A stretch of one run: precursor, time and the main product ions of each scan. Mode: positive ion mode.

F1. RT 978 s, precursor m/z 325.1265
Peak m/z|Rel. Int.
119.083|0.61
137.878|0.42
138.022|0.38
139.952|0.50
143.983|0.67
144.912|1.00
148.852|0.82
160.891|0.65
170.861|0.39
187.877|0.50
188.166|0.15
200.884|0.22
202.902|0.83
204.873|0.26
204.902|0.17
205.905|0.30
220.914|0.28
221.928|0.65

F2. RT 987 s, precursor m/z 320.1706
Peak m/z|Rel. Int.
100.048|0.59
101.050|0.45
103.943|0.14
111.045|0.22
112.083|1.00
112.136|0.10
114.919|0.15
125.056|0.08
133.085|0.28
140.966|0.21
147.084|0.27
188.879|0.11
202.902|0.27
215.860|0.45
220.919|0.17
226.120|0.18
280.894|0.16
291.765|0.09

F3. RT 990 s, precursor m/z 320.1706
Peak m/z|Rel. Int.
100.047|1.00
100.127|0.04
100.981|0.09
101.059|0.14
101.089|0.07
125.066|0.40
130.869|0.08
171.070|0.15
182.912|0.04
184.916|0.12
189.075|0.36
193.999|0.21
202.901|0.17
203.040|0.26
205.095|0.13
215.865|0.10
221.280|0.04
305.134|0.13

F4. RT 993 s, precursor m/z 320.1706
Peak m/z|Rel. Int.
100.046|1.00
100.117|0.05
100.924|0.10
101.045|0.08
105.063|0.36
111.982|0.12
118.923|0.11
123.092|0.06
140.949|0.12
172.864|0.09
192.036|0.09
198.931|0.14
202.911|0.15
213.240|0.06
220.918|0.07
232.869|0.24
256.821|0.25
273.942|0.06

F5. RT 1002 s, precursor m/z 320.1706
Peak m/z|Rel. Int.
100.046|1.00
105.013|0.04
107.079|0.14
107.945|0.04
141.163|0.03
141.966|0.04
152.907|0.11
179.879|0.05
182.910|0.15
184.902|0.17
196.984|0.12
202.900|0.14
209.870|0.12
218.857|0.30
223.025|0.04
231.861|0.07
264.220|0.09
271.770|0.14

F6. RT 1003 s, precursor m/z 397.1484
Peak m/z|Rel. Int.
136.059|1.00
136.108|0.06
142.048|0.16
148.037|0.24
149.021|0.15
189.092|0.97
189.171|0.05
195.099|0.19
197.855|0.45
197.964|0.06
214.855|0.21
215.853|0.23
216.952|0.19
224.887|0.06
262.870|0.41
274.828|0.14
325.132|0.22
371.658|0.33

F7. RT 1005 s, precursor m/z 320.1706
Peak m/z|Rel. Int.
100.046|1.00
101.049|0.35
103.054|0.10
112.048|0.13
120.972|0.60
122.946|0.15
125.061|0.18
133.050|0.35
138.958|0.17
144.919|0.28
152.913|0.08
155.094|0.08
158.927|0.36
159.896|0.31
168.907|0.11
202.897|0.28
214.881|0.38
220.913|0.44

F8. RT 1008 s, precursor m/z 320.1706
Peak m/z|Rel. Int.
100.048|1.00
103.014|0.25
103.050|0.09
107.001|0.13
120.919|0.18
122.061|0.23
125.061|0.34
128.922|0.23
134.069|0.17
150.832|0.18
152.908|0.75
152.955|0.37
172.933|0.22
180.918|0.39
198.875|0.11
202.902|0.25
241.069|0.26
256.826|0.23

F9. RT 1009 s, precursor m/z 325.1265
Peak m/z|Rel. Int.
102.059|0.19
109.046|1.00
116.050|0.31
121.062|0.29
128.058|0.26
151.047|0.19
164.915|0.18
167.919|0.31
177.890|0.15
193.129|0.35
200.047|0.20
202.903|0.18
202.990|0.14
234.075|0.77
234.873|0.39
242.928|0.18
250.093|0.17
261.060|0.26

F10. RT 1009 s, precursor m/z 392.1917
Peak m/z|Rel. Int.
100.051|1.00
100.123|0.07
120.077|0.74
122.069|0.13
123.952|0.33
129.065|0.53
136.062|0.54
152.897|0.15
197.862|0.07
197.949|0.07
198.984|0.11
214.874|0.16
215.864|0.32
232.876|0.25
243.113|0.19
306.867|0.07
320.835|0.07
339.001|0.24

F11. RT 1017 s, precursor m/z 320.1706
Peak m/z|Rel. Int.
100.045|1.00
100.924|0.29
114.948|0.04
123.057|0.06
125.061|0.20
126.998|0.13
145.827|0.04
156.100|0.04
178.077|0.23
191.217|0.04
194.086|0.04
198.932|0.05
202.902|0.50
202.958|0.08
216.134|0.04
228.948|0.07
255.013|0.05
257.073|0.04

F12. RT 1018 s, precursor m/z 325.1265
Peak m/z|Rel. Int.
109.046|1.00
110.045|0.15
116.046|0.12
123.016|0.19
140.053|0.14
173.807|0.10
190.057|0.18
215.084|0.17
217.081|0.09
220.063|0.07
220.917|0.13
221.055|0.40
221.224|0.07
228.074|0.07
234.067|0.13
242.154|0.09
246.072|0.12
247.075|0.25

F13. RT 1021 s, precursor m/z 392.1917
Peak m/z|Rel. Int.
100.047|1.00
109.062|0.29
123.088|0.07
135.995|0.14
139.864|0.11
144.918|0.37
171.885|0.05
177.981|0.06
194.951|0.39
195.052|0.05
198.058|0.36
211.030|0.30
211.063|0.06
292.146|0.09
296.969|0.04
297.986|0.04
363.384|0.05
367.088|0.05

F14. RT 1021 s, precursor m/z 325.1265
Peak m/z|Rel. Int.
109.046|1.00
110.052|0.24
128.059|0.23
129.070|0.16
131.047|0.09
137.041|0.13
140.043|0.13
144.045|0.16
152.902|0.20
166.059|0.31
178.898|0.21
195.054|0.23
200.056|0.16
202.912|0.18
220.062|0.12
222.057|0.11
227.068|0.30
247.078|0.18

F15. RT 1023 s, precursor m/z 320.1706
Peak m/z|Rel. Int.
100.049|1.00
100.934|0.07
101.045|0.23
141.069|0.07
141.113|0.03
153.049|0.09
154.077|0.25
172.862|0.15
200.030|0.05
202.904|0.12
206.827|0.16
220.916|0.09
223.123|0.12

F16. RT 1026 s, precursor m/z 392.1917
Peak m/z|Rel. Int.
100.048|1.00
101.051|0.11
110.995|0.07
120.087|0.22
136.058|0.21
160.944|0.07
169.089|0.20
198.004|0.15
214.855|0.16
214.882|0.09
219.022|0.11
223.090|0.07
225.079|0.41
229.886|0.07
230.988|0.11
246.882|0.21
249.875|0.13
254.833|0.51

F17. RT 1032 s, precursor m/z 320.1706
Peak m/z|Rel. Int.
100.049|1.00
100.117|0.11
107.087|0.11
111.891|0.50
112.902|0.15
125.054|0.31
132.047|0.55
154.936|0.18
180.974|0.49
184.891|0.48
196.936|0.38
198.940|0.10
199.809|0.06
202.905|0.83
204.958|0.25
214.853|0.17
220.918|0.23
304.044|0.06

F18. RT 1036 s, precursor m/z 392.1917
Peak m/z|Rel. Int.
100.048|1.00
107.085|0.18
131.885|0.14
134.915|0.53
137.068|0.07
150.875|0.48
161.025|0.22
169.099|0.10
171.191|0.08
183.085|0.29
198.932|0.60
228.885|0.11
237.052|0.08
244.872|0.08
281.161|0.28
284.933|0.32
292.841|0.21
301.783|0.07

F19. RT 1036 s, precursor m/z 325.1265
Peak m/z|Rel. Int.
109.043|1.00
112.968|0.25
116.052|0.25
117.048|0.28
149.020|0.32
150.063|0.35
150.964|0.22
159.098|0.32
164.870|0.48
164.895|0.27
165.126|0.19
172.858|0.65
204.889|0.09
219.070|0.19
220.924|0.41
235.079|0.10
247.067|0.10
283.802|0.23

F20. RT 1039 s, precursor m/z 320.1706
Peak m/z|Rel. Int.
100.002|0.08
100.047|0.12
105.069|0.32
107.087|0.27
112.083|0.15
122.948|0.38
140.909|0.33
140.943|0.09
147.017|0.23
160.907|0.35
169.111|0.15
199.927|0.31
202.900|1.00
212.905|0.15
219.936|0.22
220.925|0.47
289.081|0.09
301.824|0.43

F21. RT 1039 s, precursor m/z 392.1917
Peak m/z|Rel. Int.
100.046|1.00
100.134|0.06
104.997|0.06
119.037|0.22
131.090|0.13
145.916|0.07
167.032|0.26
201.070|0.06
228.883|0.05
229.844|0.10
234.885|0.11
238.229|0.05
270.837|0.14
286.784|0.20
287.724|0.16
287.937|0.06
378.200|0.05
387.024|0.05

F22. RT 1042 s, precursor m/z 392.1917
Peak m/z|Rel. Int.
100.050|0.15
100.914|0.08
108.040|0.11
113.960|0.19
123.872|0.06
141.102|0.06
150.055|0.05
174.952|0.06
215.871|0.07
216.899|0.09
218.044|0.07
247.039|0.07
261.895|0.06
358.968|1.00
359.184|0.27
359.340|0.08
359.405|0.05
359.726|0.05

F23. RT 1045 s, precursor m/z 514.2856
Peak m/z|Rel. Int.
123.051|0.12
135.975|0.38
140.069|0.41
195.100|0.06
201.882|1.00
229.003|0.45
242.990|0.09
249.080|0.37
269.783|0.06
305.948|0.12
307.821|0.26
307.880|0.06
311.661|0.07
328.161|0.18
352.865|0.21
357.725|0.13
378.266|0.06
414.260|0.14

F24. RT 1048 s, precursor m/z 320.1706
Peak m/z|Rel. Int.
100.048|1.00
105.063|0.10
115.958|0.09
116.917|0.35
123.085|0.18
125.057|0.06
126.061|0.07
151.057|0.08
152.910|0.12
165.904|0.11
165.927|0.09
185.093|0.24
186.918|0.24
197.856|0.09
198.938|0.13
202.906|0.09
212.867|0.21
215.871|0.13

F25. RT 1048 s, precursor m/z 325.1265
Peak m/z|Rel. Int.
102.995|0.16
109.065|1.00
119.039|0.19
123.039|0.18
136.054|0.18
138.960|0.30
145.904|0.33
154.902|0.27
160.130|0.21
176.876|0.07
178.190|0.15
178.972|0.09
184.909|0.07
186.915|0.21
208.057|0.17
220.919|0.77
223.135|0.37
322.014|0.17

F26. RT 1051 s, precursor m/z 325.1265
Peak m/z|Rel. Int.
113.077|0.40
128.972|0.32
130.914|0.15
148.974|0.10
160.955|0.22
160.995|0.11
183.106|0.15
186.913|0.33
187.871|0.09
194.872|1.00
198.899|0.35
204.931|0.42
214.861|0.09
220.925|0.15
230.032|0.16
232.859|0.33
247.083|0.10
289.225|0.15

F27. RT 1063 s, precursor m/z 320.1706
Peak m/z|Rel. Int.
100.046|1.00
101.102|0.06
112.988|0.89
113.115|0.06
125.098|0.15
141.919|0.08
153.170|0.08
168.994|0.06
171.946|0.15
174.119|0.10
180.960|0.21
191.053|0.52
191.092|0.14
191.166|0.08
200.826|0.09
203.936|0.16
285.143|0.07
286.197|0.09

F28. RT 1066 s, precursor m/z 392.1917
Peak m/z|Rel. Int.
100.047|1.00
101.052|0.13
134.890|0.18
137.057|0.24
147.020|0.06
159.128|0.07
172.858|0.19
188.907|0.25
188.948|0.06
204.880|0.10
215.868|0.05
232.864|0.16
233.998|0.09
259.811|0.09
292.156|0.29
292.835|0.12
298.932|0.05
328.845|0.11

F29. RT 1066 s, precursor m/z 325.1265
Peak m/z|Rel. Int.
104.046|0.75
111.052|0.08
126.052|0.12
134.889|0.24
144.927|1.00
151.015|0.27
152.903|0.47
174.883|0.08
180.941|0.07
194.873|0.35
196.142|0.13
205.173|0.10
206.083|0.21
206.118|0.14
220.864|0.38
229.997|0.07
264.872|0.15
291.166|0.09

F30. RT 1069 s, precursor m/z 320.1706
Peak m/z|Rel. Int.
100.046|0.75
100.081|0.08
100.110|0.08
101.048|0.46
119.029|0.48
132.964|0.53
140.945|0.13
144.917|0.12
157.045|0.34
159.082|0.24
190.974|0.21
202.903|1.00
203.102|0.07
213.093|0.07
220.913|0.50
246.179|0.23
246.896|0.22
257.267|0.25

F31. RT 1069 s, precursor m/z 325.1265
Peak m/z|Rel. Int.
103.093|0.11
105.053|0.22
128.873|0.28
129.127|0.05
134.964|0.14
144.933|0.34
157.889|0.16
176.879|1.00
182.094|0.08
200.923|0.08
204.910|0.10
212.876|0.15
214.854|0.23
226.847|0.10
227.919|0.07
271.988|0.05

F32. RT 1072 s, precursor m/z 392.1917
Peak m/z|Rel. Int.
100.048|1.00
100.105|0.06
136.064|0.21
152.081|0.35
152.135|0.03
155.914|0.03
164.999|0.15
198.998|0.14
207.816|0.15
208.073|0.08
214.095|0.24
238.859|0.09
276.877|0.12
289.776|0.14
321.192|0.05
349.999|0.03

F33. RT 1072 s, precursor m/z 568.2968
Peak m/z|Rel. Int.
100.044|0.17
121.063|0.13
140.071|0.48
140.172|0.06
155.060|0.33
155.096|0.16
158.042|0.25
184.067|1.00
221.878|0.28
249.051|0.06
288.083|0.08
407.117|0.23
420.767|0.27
427.186|0.30
455.705|0.31
468.071|0.07
493.076|0.09
493.503|0.10

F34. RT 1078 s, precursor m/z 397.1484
Peak m/z|Rel. Int.
110.098|0.27
110.126|0.09
115.083|0.38
127.047|0.16
160.936|0.45
160.978|0.06
217.098|0.32
220.879|0.29
228.091|0.09
231.086|0.07
234.144|1.00
244.851|0.20
258.900|0.10
259.969|0.13
290.865|0.07
296.876|0.19
298.821|0.19
338.218|0.12

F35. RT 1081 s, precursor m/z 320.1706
Peak m/z|Rel. Int.
100.049|1.00
100.868|0.09
109.020|0.12
109.984|0.37
122.079|0.08
125.059|0.36
144.914|0.12
154.030|0.05
156.952|0.25
162.860|0.11
162.898|0.07
168.905|0.06
178.945|0.06
186.913|0.40
218.232|0.06
220.907|0.43
221.010|0.07
221.057|0.09

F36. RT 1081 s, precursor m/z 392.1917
Peak m/z|Rel. Int.
100.051|1.00
101.048|0.44
110.042|0.17
119.037|0.24
128.089|0.05
145.154|0.13
147.044|0.12
172.860|0.29
176.967|0.05
217.011|0.26
234.105|0.08
236.908|0.05
266.969|0.05
272.860|0.21
274.152|0.05
278.880|0.07
286.789|0.14
361.031|0.05

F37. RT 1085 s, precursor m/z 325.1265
Peak m/z|Rel. Int.
107.085|0.66
112.994|0.27
154.970|0.55
155.002|0.08
156.011|0.28
163.917|0.18
167.911|0.08
180.915|1.00
182.787|0.05
184.926|0.19
190.797|0.06
196.121|0.37
202.904|0.21
212.869|0.23
214.857|0.65
220.871|0.15
220.912|0.06
301.375|0.07

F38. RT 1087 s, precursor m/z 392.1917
Peak m/z|Rel. Int.
100.049|1.00
100.113|0.08
101.051|0.63
136.067|0.20
137.020|0.27
151.000|0.07
206.821|0.23
222.860|0.36
240.864|0.23
250.879|0.22
259.117|0.14
262.881|0.30
274.857|0.20
285.278|0.07
315.219|0.30
318.346|0.09
364.840|0.29
387.706|0.07

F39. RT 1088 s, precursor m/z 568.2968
Peak m/z|Rel. Int.
141.968|0.09
142.047|0.09
172.067|0.10
181.098|0.31
184.163|0.12
187.071|0.50
197.036|1.00
197.086|0.21
250.843|0.06
279.757|0.07
298.985|0.16
387.315|0.06
388.767|0.33
424.102|0.20
440.231|0.12
463.303|0.07
494.740|0.12
549.186|0.06

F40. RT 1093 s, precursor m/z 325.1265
Peak m/z|Rel. Int.
121.072|0.43
126.068|0.05
154.870|0.14
176.953|0.16
179.182|0.04
182.094|0.30
182.185|0.04
192.899|0.07
201.250|0.06
202.908|1.00
220.917|0.58
221.892|0.05
222.893|0.06
241.147|0.10
246.871|0.24
277.864|0.04
293.022|0.08
313.672|0.04

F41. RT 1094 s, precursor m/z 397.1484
Peak m/z|Rel. Int.
111.078|0.41
125.054|0.16
143.067|0.54
162.072|0.41
183.117|0.22
196.830|0.16
214.855|0.83
215.959|0.20
229.864|1.00
229.959|0.20
232.869|0.82
236.849|0.52
271.300|0.17
274.825|0.35
304.825|0.35
325.114|0.65
383.404|0.25
383.911|0.36

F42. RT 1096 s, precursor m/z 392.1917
Peak m/z|Rel. Int.
100.044|0.73
101.057|0.46
117.068|0.92
123.983|0.64
128.061|0.42
131.042|0.41
142.922|0.37
159.055|0.27
177.862|1.00
202.995|0.47
214.857|0.48
231.859|0.34
262.885|0.27
283.696|0.22
286.792|0.34
288.849|0.40
300.171|0.32
306.877|0.27

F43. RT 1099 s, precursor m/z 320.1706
Peak m/z|Rel. Int.
100.045|1.00
101.056|0.20
121.023|0.06
133.067|0.12
140.959|0.21
142.950|0.23
144.908|0.14
145.107|0.06
155.876|0.29
159.894|0.25
171.018|0.17
175.800|0.07
176.909|0.25
182.933|0.38
195.876|0.07
202.903|0.22
214.847|0.20
262.887|0.06

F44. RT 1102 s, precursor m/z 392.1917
Peak m/z|Rel. Int.
100.047|1.00
108.044|0.09
123.076|0.18
136.064|0.10
136.929|0.11
143.088|0.04
150.913|0.05
167.893|0.03
209.036|0.05
227.013|0.09
247.022|0.04
254.865|0.08
292.854|0.07
317.131|0.09
342.993|0.04

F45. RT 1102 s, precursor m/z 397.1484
Peak m/z|Rel. Int.
101.061|0.05
107.077|0.35
108.045|0.19
127.868|0.05
141.140|0.11
142.920|0.13
162.007|0.13
168.847|0.05
178.027|0.27
205.043|0.05
220.932|0.11
232.864|1.00
256.994|0.14
261.089|0.08
262.313|0.05
311.962|0.12
317.384|0.09
365.428|0.05

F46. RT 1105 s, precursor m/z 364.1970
Peak m/z|Rel. Int.
101.056|0.27
107.082|0.36
139.009|0.14
150.904|0.25
167.093|0.32
169.097|0.26
178.108|0.43
180.195|0.05
214.860|0.43
226.886|0.16
231.901|0.28
232.866|1.00
234.135|0.05
258.077|0.32
282.840|0.15
295.098|0.05
300.869|0.05
346.784|0.05

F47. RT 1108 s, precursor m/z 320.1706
Peak m/z|Rel. Int.
100.049|1.00
100.092|0.30
100.123|0.08
160.088|0.20
160.117|0.10
180.919|0.31
184.890|0.16
186.913|0.42
186.962|0.07
198.926|0.26
202.904|0.53
211.971|0.25
216.935|0.12
220.918|0.16
232.024|0.05
257.932|0.06
258.858|0.14
279.101|0.21

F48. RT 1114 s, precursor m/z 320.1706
Peak m/z|Rel. Int.
100.048|1.00
100.935|0.35
101.052|0.23
101.094|0.08
112.898|0.12
131.044|0.11
151.077|0.12
152.065|0.07
153.058|0.14
155.943|0.27
159.899|0.09
189.105|0.49
189.921|0.05
204.895|0.14
204.931|0.07
214.849|0.36
214.896|0.07
215.862|0.08

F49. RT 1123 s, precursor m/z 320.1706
Peak m/z|Rel. Int.
100.047|1.00
100.083|0.19
101.087|0.03
105.039|0.03
134.106|0.03
143.089|0.11
155.087|0.04
157.061|0.04
168.994|0.03
172.931|0.14
177.098|0.03
184.929|0.07
186.904|0.03
202.903|0.23
204.804|0.03
314.109|0.08

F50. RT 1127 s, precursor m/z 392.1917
Peak m/z|Rel. Int.
100.051|1.00
101.918|0.11
113.068|0.10
129.068|0.15
135.085|0.12
136.061|0.28
140.073|0.09
147.074|0.21
151.042|0.12
156.859|0.05
178.937|0.10
192.853|0.25
192.887|0.07
195.070|0.05
238.867|0.20
272.853|0.10
299.763|0.05
312.042|0.05

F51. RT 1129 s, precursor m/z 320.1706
Peak m/z|Rel. Int.
100.047|0.25
109.027|0.30
112.957|0.20
118.089|0.07
125.058|0.99
128.864|0.61
152.897|0.57
152.956|0.09
172.862|0.22
197.057|0.14
198.925|0.34
202.123|0.07
202.908|1.00
207.108|0.48
207.171|0.08
232.010|0.08
294.732|0.07
312.244|0.09

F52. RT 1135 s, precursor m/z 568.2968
Peak m/z|Rel. Int.
100.044|1.00
116.059|0.17
124.998|0.60
125.044|0.06
143.183|0.05
165.036|0.14
191.930|0.05
193.895|0.05
196.973|0.07
223.926|0.05
321.988|0.10
344.164|0.32
344.244|0.07
368.828|0.19
386.206|0.05
428.234|0.05
512.294|0.10
537.213|0.19

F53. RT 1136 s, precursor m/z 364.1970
Peak m/z|Rel. Int.
100.043|0.23
101.049|1.00
102.038|0.19
115.877|0.05
128.921|0.21
128.951|0.12
132.091|0.05
147.024|0.05
156.917|0.05
160.153|0.05
177.997|0.13
180.903|0.04
214.867|0.13
221.111|0.10
233.807|0.06
236.222|0.06
244.891|0.26
293.723|0.05

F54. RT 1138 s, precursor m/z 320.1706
Peak m/z|Rel. Int.
100.049|1.00
100.852|0.14
100.931|0.40
122.988|0.10
128.956|0.08
137.004|0.12
144.910|0.69
145.013|0.12
145.059|0.11
160.944|0.14
164.808|0.09
171.883|0.14
182.903|0.12
192.965|0.13
201.923|0.35
202.901|0.23
245.898|0.24
286.160|0.12

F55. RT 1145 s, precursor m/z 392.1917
Peak m/z|Rel. Int.
100.051|0.64
100.111|0.06
110.054|0.27
134.890|0.28
166.875|0.57
178.082|0.19
200.915|0.05
203.847|0.14
208.102|0.08
214.857|1.00
216.824|0.21
217.045|0.23
232.877|0.18
240.737|0.06
252.067|0.62
261.146|0.04
276.835|0.06
355.300|0.05

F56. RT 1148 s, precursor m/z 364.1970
Peak m/z|Rel. Int.
100.049|0.13
120.073|1.00
123.081|0.44
152.901|0.12
162.917|0.17
174.115|0.24
175.121|0.12
177.101|0.31
197.100|0.50
202.940|0.23
213.030|0.30
214.857|0.19
220.916|0.46
220.963|0.13
232.856|0.30
240.233|0.17
240.846|0.12
346.028|0.14

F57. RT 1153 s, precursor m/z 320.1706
Peak m/z|Rel. Int.
100.049|0.33
113.067|0.31
125.050|0.12
133.921|0.08
133.949|0.07
140.908|0.54
140.946|0.11
144.014|0.05
149.029|0.17
154.075|0.30
159.891|0.46
169.894|0.05
180.918|0.15
184.897|1.00
202.905|0.21
259.253|0.06
279.057|0.15
279.097|0.09

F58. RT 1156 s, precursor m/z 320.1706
Peak m/z|Rel. Int.
100.048|1.00
102.103|0.06
118.919|0.19
123.043|0.15
123.081|0.16
123.105|0.31
125.062|0.34
139.949|0.13
143.081|0.17
159.007|0.25
184.897|0.28
189.853|0.07
202.905|0.32
212.864|0.19
212.904|0.08
242.973|0.08
255.973|0.06
256.815|0.06

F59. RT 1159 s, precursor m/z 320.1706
Peak m/z|Rel. Int.
100.046|1.00
110.061|0.45
120.075|0.19
125.062|0.30
131.008|0.19
139.088|0.08
139.887|0.13
152.147|0.32
152.869|0.14
171.066|0.26
172.864|0.26
184.886|0.09
198.938|0.15
198.995|0.05
202.906|0.76
202.998|0.07
203.245|0.30
215.880|0.11

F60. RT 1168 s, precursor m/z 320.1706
Peak m/z|Rel. Int.
100.046|1.00
122.950|0.19
125.060|0.15
128.943|0.23
138.964|0.10
143.036|0.13
157.003|0.04
158.903|0.12
160.914|0.08
172.954|0.27
173.935|0.18
176.878|0.13
200.909|0.10
202.913|0.17
218.943|0.13
220.915|0.12
232.863|0.06
244.887|0.10

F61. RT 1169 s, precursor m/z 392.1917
Peak m/z|Rel. Int.
100.046|1.00
100.111|0.07
111.992|0.28
120.078|0.25
125.056|0.61
140.063|0.11
145.059|0.31
145.095|0.10
148.018|0.07
150.020|0.25
184.046|0.06
202.973|0.07
216.902|0.08
247.797|0.07
251.253|0.07
258.901|0.08
285.862|0.10
292.831|0.12

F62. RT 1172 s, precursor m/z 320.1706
Peak m/z|Rel. Int.
100.047|0.52
101.051|0.96
102.029|0.28
116.967|0.51
121.061|0.71
121.111|1.00
122.952|0.69
124.037|0.51
134.885|0.19
139.908|0.40
154.886|0.18
159.900|0.18
162.904|0.53
171.060|0.15
198.886|0.45
200.935|0.65
202.909|0.70
220.855|0.18

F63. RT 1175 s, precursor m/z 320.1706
Peak m/z|Rel. Int.
100.051|1.00
100.140|0.09
101.044|0.08
101.078|0.05
109.096|0.08
119.079|0.11
128.953|0.08
134.888|0.06
136.897|0.05
142.942|0.07
142.975|0.05
156.964|0.04
160.892|0.16
187.937|0.09
191.153|0.12
198.921|0.08
202.907|0.56
223.821|0.04

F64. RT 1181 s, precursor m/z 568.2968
Peak m/z|Rel. Int.
100.043|0.15
105.107|0.26
125.055|1.00
129.058|0.49
136.066|0.25
161.064|0.20
164.916|0.15
283.017|0.11
302.106|0.06
350.054|0.07
356.918|0.06
388.200|0.10
415.783|0.09
446.757|0.06
465.872|0.38
483.116|0.10
483.164|0.09
511.677|0.09

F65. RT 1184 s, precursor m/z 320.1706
Peak m/z|Rel. Int.
100.019|0.07
100.050|1.00
100.100|0.09
101.046|0.43
125.056|0.09
142.047|0.09
154.993|0.42
178.783|0.07
200.916|0.10
202.910|0.53
204.924|0.31
215.131|0.06
215.859|0.13
215.890|0.07
232.876|0.10
244.870|0.19
246.923|0.09
264.106|0.18

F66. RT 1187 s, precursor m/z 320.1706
Peak m/z|Rel. Int.
100.046|0.85
100.079|0.15
101.047|1.00
104.951|0.11
110.974|0.18
115.000|0.15
125.057|0.19
131.079|0.28
152.893|0.11
160.063|0.09
160.909|0.44
179.021|0.10
182.925|0.17
184.913|0.27
186.916|0.16
202.824|0.21
217.081|0.14
310.915|0.44

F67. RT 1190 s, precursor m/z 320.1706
Peak m/z|Rel. Int.
100.049|1.00
100.916|0.09
109.984|0.11
111.048|0.19
125.061|0.24
134.973|0.23
149.059|0.37
156.931|0.09
158.105|0.20
178.031|0.07
181.951|0.10
185.027|0.18
198.924|0.33
202.905|0.25
203.065|0.27
203.113|0.08
212.869|0.12
225.140|0.10

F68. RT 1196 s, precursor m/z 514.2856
Peak m/z|Rel. Int.
129.102|0.35
131.046|1.00
159.114|0.40
161.081|0.10
171.061|0.42
200.137|0.10
203.100|0.50
211.095|0.63
211.147|0.12
212.096|0.40
254.849|0.60
276.862|0.19
301.168|0.11
310.117|0.25
345.793|0.22
388.871|0.09
393.197|0.24
448.169|0.38

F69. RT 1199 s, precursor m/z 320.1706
Peak m/z|Rel. Int.
100.049|1.00
101.053|0.12
103.024|0.24
108.995|0.42
109.030|0.23
115.058|0.39
123.059|0.13
134.054|0.66
135.095|0.09
136.041|0.10
140.079|0.12
146.089|0.26
150.890|0.21
158.863|0.14
161.047|0.11
161.891|0.38
184.904|0.25
228.904|0.07

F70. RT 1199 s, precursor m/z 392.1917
Peak m/z|Rel. Int.
100.047|1.00
101.054|0.28
119.084|0.17
119.110|0.08
126.053|0.37
133.066|0.11
136.080|0.27
152.040|0.07
174.989|0.47
175.085|0.05
190.118|0.11
209.934|0.22
209.974|0.07
214.855|0.41
299.817|0.04
300.889|0.14
308.370|0.04
383.357|0.05

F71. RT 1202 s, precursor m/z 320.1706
Peak m/z|Rel. Int.
100.051|1.00
101.059|0.17
110.944|0.11
125.053|0.33
140.923|0.74
144.922|0.10
172.866|0.09
173.900|0.23
181.039|0.20
181.071|0.09
186.902|0.19
186.927|0.09
195.201|0.12
198.924|0.07
202.900|0.15
232.876|0.08
251.977|0.07
256.827|0.18

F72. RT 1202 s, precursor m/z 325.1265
Peak m/z|Rel. Int.
130.088|0.08
132.962|0.19
133.004|0.07
135.834|0.20
184.897|0.10
194.879|1.00
196.894|0.08
220.885|0.15
259.742|0.05

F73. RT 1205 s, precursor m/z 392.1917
Peak m/z|Rel. Int.
100.046|1.00
118.058|0.15
135.827|0.11
136.058|0.30
152.904|0.26
164.860|0.43
189.145|0.51
200.884|0.33
209.087|0.15
214.867|0.16
215.944|0.19
226.897|0.46
239.992|0.38
240.818|0.36
254.855|0.27
257.836|0.43
266.925|0.35
288.819|0.14

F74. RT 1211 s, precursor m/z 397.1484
Peak m/z|Rel. Int.
119.035|0.46
143.071|0.41
164.914|0.17
166.209|0.15
169.900|0.24
226.923|0.29
240.223|0.15
240.279|0.16
241.751|0.15
243.276|0.14
245.114|0.54
282.883|0.24
294.846|0.60
295.811|0.18
325.123|1.00
346.113|0.21
388.093|0.15
393.048|0.15

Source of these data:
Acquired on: 6530 QTOF
This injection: run type: blank
Project: sildenafil 5 species in vitro 4 hours data.
Keywords: sildeanfil, meatoblism, 5 speicis
